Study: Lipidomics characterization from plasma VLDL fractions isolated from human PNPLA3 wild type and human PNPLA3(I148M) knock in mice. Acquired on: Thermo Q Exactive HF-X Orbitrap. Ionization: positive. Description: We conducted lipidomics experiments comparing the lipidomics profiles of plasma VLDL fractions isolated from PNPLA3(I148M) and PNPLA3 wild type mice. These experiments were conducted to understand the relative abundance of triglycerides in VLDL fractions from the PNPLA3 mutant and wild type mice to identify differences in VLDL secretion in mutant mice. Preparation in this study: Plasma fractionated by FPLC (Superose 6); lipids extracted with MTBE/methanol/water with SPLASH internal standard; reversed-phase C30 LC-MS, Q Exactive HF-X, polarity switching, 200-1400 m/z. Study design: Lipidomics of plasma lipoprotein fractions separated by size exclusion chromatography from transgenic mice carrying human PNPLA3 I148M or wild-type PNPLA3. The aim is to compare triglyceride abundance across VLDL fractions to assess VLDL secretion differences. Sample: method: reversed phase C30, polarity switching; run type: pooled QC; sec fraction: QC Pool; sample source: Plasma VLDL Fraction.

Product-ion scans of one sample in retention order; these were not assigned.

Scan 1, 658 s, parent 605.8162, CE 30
mass:210.0740, rel:100; mass:210.0881, rel:76; mass:210.0671, rel:29; mass:69.0452, rel:28
mass:210.0975, rel:14; mass:109.0617, rel:11; mass:304.2924, rel:10; mass:100.8616, rel:10
mass:413.8598, rel:10; mass:333.8069, rel:10

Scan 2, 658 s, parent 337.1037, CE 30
mass:337.1034, rel:100; mass:147.9035, rel:15; mass:213.8146, rel:15; mass:104.0730, rel:13
mass:179.9032, rel:13

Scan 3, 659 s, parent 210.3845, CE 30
mass:168.0763, rel:100; mass:193.1335, rel:32; mass:157.2019, rel:18; mass:131.9346, rel:18
mass:108.0097, rel:18; mass:102.8540, rel:16

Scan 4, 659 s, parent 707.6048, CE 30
mass:707.6045, rel:100; mass:184.0730, rel:14; mass:185.0767, rel:2; mass:86.0968, rel:1
mass:176.8982, rel:1; mass:672.8808, rel:1; mass:689.8098, rel:1

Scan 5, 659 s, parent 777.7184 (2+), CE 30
mass:184.0729, rel:100; mass:357.0668, rel:35; mass:355.0687, rel:31; mass:356.0691, rel:28
mass:359.0278, rel:23; mass:302.5533, rel:21; mass:645.6263, rel:20; mass:299.0616, rel:18
mass:358.0682, rel:16; mass:285.0095, rel:15; mass:361.0270, rel:15; mass:300.0622, rel:13
mass:360.0270, rel:12; mass:286.0092, rel:12; mass:301.0588, rel:12; mass:185.0761, rel:11
mass:699.4052, rel:10; mass:223.0638, rel:9; mass:287.0063, rel:9; mass:362.0281, rel:7
mass:600.5724, rel:7; mass:381.3827, rel:7

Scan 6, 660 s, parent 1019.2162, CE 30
mass:212.8718, rel:100; mass:380.8615, rel:20; mass:905.3483, rel:18; mass:161.8314, rel:18
mass:751.1122, rel:18; mass:367.7585, rel:18; mass:101.9074, rel:18; mass:503.0300, rel:17
mass:209.9327, rel:15; mass:123.1131, rel:14; mass:71.0742, rel:13

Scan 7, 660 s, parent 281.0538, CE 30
mass:239.0947, rel:100; mass:221.0857, rel:53; mass:238.2070, rel:42; mass:117.8575, rel:41
mass:197.7653, rel:41; mass:80.1103, rel:41; mass:105.0588, rel:40; mass:94.9665, rel:37
mass:162.9250, rel:37

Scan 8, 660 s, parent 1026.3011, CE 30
mass:210.9342, rel:100; mass:299.0608, rel:18; mass:355.0688, rel:18; mass:359.0266, rel:15
mass:73.0473, rel:14; mass:86.0965, rel:12; mass:732.9973, rel:11; mass:645.4825, rel:11
mass:783.3102, rel:11; mass:122.0676, rel:10; mass:439.1742, rel:10; mass:722.9682, rel:10
mass:942.1425, rel:10; mass:438.9837, rel:10; mass:298.8085, rel:9; mass:141.1512, rel:9
mass:119.8355, rel:9; mass:99.0040, rel:8; mass:168.8445, rel:8; mass:87.9311, rel:8

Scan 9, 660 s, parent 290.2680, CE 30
mass:290.2682, rel:100; mass:266.9982, rel:38; mass:213.2713, rel:32; mass:242.2469, rel:27
mass:58.0658, rel:7; mass:127.8759, rel:6; mass:115.9528, rel:6; mass:71.0861, rel:5
mass:103.1035, rel:5

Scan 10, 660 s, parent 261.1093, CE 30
mass:261.1093, rel:100; mass:213.2687, rel:40; mass:213.2551, rel:16; mass:173.0814, rel:9
mass:186.0231, rel:8; mass:87.0494, rel:7; mass:63.9609, rel:7

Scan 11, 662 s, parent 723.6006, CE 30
mass:723.6000, rel:100; mass:59.0609, rel:4; mass:700.0397, rel:1; mass:519.2864, rel:1
mass:363.0110, rel:1; mass:282.9715, rel:1; mass:85.0176, rel:1; mass:539.5184, rel:1
mass:168.1274, rel:1; mass:50.9001, rel:1; mass:219.2453, rel:1

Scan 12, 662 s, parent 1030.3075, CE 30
mass:701.4511, rel:100; mass:603.5595, rel:59; mass:557.1486, rel:59; mass:699.8203, rel:54
mass:90.0565, rel:53; mass:247.2040, rel:53; mass:164.0552, rel:49

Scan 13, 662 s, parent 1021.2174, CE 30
mass:213.7898, rel:100; mass:213.7772, rel:42; mass:752.4653, rel:25; mass:146.0450, rel:23
mass:415.4523, rel:22; mass:121.9798, rel:21; mass:152.0023, rel:21; mass:244.9749, rel:20
mass:103.9172, rel:20; mass:83.0566, rel:19; mass:109.0561, rel:17; mass:101.9990, rel:17

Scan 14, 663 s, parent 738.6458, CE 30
mass:184.0730, rel:100; mass:86.0968, rel:5; mass:124.9997, rel:2; mass:60.0813, rel:1
mass:104.1071, rel:1

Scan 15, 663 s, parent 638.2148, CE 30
mass:299.0613, rel:100; mass:239.0947, rel:86; mass:91.0577, rel:67; mass:73.0474, rel:65
mass:355.3675, rel:64; mass:382.3864, rel:56; mass:381.3833, rel:55; mass:285.0085, rel:52
mass:300.0615, rel:46; mass:221.0839, rel:44; mass:278.2170, rel:44; mass:100.1124, rel:41
mass:181.1978, rel:40; mass:222.0844, rel:38; mass:75.9530, rel:36; mass:82.1126, rel:36
mass:275.9698, rel:35; mass:78.9744, rel:35

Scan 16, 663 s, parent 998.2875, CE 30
mass:355.0691, rel:100; mass:73.0473, rel:72; mass:359.0275, rel:69; mass:285.0090, rel:63
mass:299.0610, rel:48; mass:341.0172, rel:27; mass:149.0446, rel:24; mass:281.0505, rel:20
mass:91.0577, rel:19; mass:223.0632, rel:18; mass:225.0424, rel:13; mass:167.0551, rel:12
mass:266.9984, rel:8; mass:268.9775, rel:7; mass:239.0944, rel:6; mass:221.0838, rel:6
mass:344.9755, rel:6; mass:429.0884, rel:5; mass:324.9856, rel:4; mass:210.0741, rel:4
mass:210.0612, rel:3; mass:415.0355, rel:3

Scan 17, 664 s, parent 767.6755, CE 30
mass:83.0608, rel:100; mass:386.3415, rel:6; mass:384.3252, rel:4; mass:184.0732, rel:2
mass:401.3514, rel:2; mass:699.7946, rel:2; mass:95.0858, rel:1; mass:93.8859, rel:1
mass:132.1216, rel:1; mass:105.0698, rel:1; mass:387.8973, rel:1; mass:428.9443, rel:1
mass:140.8589, rel:1; mass:78.0851, rel:1; mass:272.1189, rel:1; mass:75.0232, rel:1
mass:228.1622, rel:1; mass:57.0704, rel:1; mass:724.8034, rel:1

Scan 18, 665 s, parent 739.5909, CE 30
mass:184.0730, rel:100; mass:185.0765, rel:13; mass:86.0968, rel:5; mass:124.9998, rel:2
mass:60.0814, rel:1

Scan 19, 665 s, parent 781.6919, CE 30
mass:97.0763, rel:100; mass:184.0730, rel:50; mass:86.0969, rel:4; mass:83.0607, rel:2
mass:124.9997, rel:1; mass:60.0815, rel:1; mass:56.0502, rel:1

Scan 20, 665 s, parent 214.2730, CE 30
mass:191.0234, rel:100; mass:69.9617, rel:18; mass:93.9797, rel:17; mass:209.8771, rel:17
mass:63.9686, rel:17

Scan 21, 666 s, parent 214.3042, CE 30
mass:210.0325, rel:100; mass:191.0236, rel:44; mass:95.0861, rel:8; mass:106.8747, rel:6

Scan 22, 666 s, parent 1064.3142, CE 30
mass:83.0608, rel:100; mass:84.0642, rel:5; mass:700.2303, rel:1; mass:700.2883, rel:1
mass:91.1218, rel:1; mass:280.9290, rel:1; mass:239.0957, rel:1; mass:272.0496, rel:1
mass:150.0668, rel:1; mass:476.3643, rel:1; mass:214.9879, rel:1

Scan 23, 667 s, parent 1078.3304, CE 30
mass:97.0763, rel:100; mass:98.0796, rel:5; mass:295.7022, rel:5; mass:752.0359, rel:4
mass:834.8288, rel:4; mass:350.3603, rel:4; mass:752.1376, rel:4; mass:123.9720, rel:4

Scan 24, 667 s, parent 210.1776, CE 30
mass:168.0764, rel:100; mass:60.0815, rel:20; mass:193.1335, rel:19; mass:83.8794, rel:17
mass:138.0257, rel:16; mass:155.8562, rel:16

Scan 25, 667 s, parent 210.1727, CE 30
mass:168.0765, rel:100; mass:193.1335, rel:23; mass:156.8680, rel:15; mass:59.0497, rel:15
mass:116.0420, rel:13; mass:144.8306, rel:12; mass:131.9265, rel:12; mass:123.0215, rel:11

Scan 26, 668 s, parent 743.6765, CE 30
mass:59.0610, rel:100; mass:699.7276, rel:4; mass:384.3250, rel:4; mass:586.8134, rel:3
mass:429.3141, rel:3; mass:700.5340, rel:3; mass:51.9246, rel:2

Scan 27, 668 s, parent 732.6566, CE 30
mass:184.0730, rel:100; mass:86.0968, rel:5; mass:384.3252, rel:5; mass:124.9998, rel:2
mass:89.0601, rel:2; mass:387.3444, rel:1; mass:60.0814, rel:1; mass:401.3525, rel:1
mass:104.1072, rel:1

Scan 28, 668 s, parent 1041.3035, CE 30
mass:210.0311, rel:100; mass:73.0473, rel:77; mass:359.0278, rel:76; mass:91.0577, rel:72
mass:210.0438, rel:64; mass:360.0278, rel:45; mass:344.9754, rel:40; mass:167.0552, rel:38
mass:285.0092, rel:34; mass:149.0447, rel:29; mass:299.0611, rel:26; mass:355.0687, rel:22
mass:419.9953, rel:20; mass:239.0939, rel:20; mass:345.9746, rel:16; mass:418.9941, rel:16
mass:400.9834, rel:15; mass:286.0088, rel:14; mass:225.0418, rel:13; mass:502.6018, rel:12
mass:748.6736, rel:12; mass:366.1842, rel:11

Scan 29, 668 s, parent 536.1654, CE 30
mass:299.0619, rel:100; mass:167.0554, rel:33; mass:149.0448, rel:30; mass:281.0504, rel:30
mass:69.0453, rel:23; mass:73.0473, rel:18; mass:389.2248, rel:18; mass:76.9977, rel:16
mass:91.0578, rel:16; mass:76.0704, rel:16; mass:183.7756, rel:15; mass:309.3473, rel:15
mass:275.7612, rel:15; mass:186.2259, rel:14

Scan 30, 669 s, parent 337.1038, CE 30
mass:210.1178, rel:100; mass:337.1037, rel:93; mass:210.1300, rel:34; mass:210.1384, rel:17
mass:256.2370, rel:11; mass:161.9134, rel:9
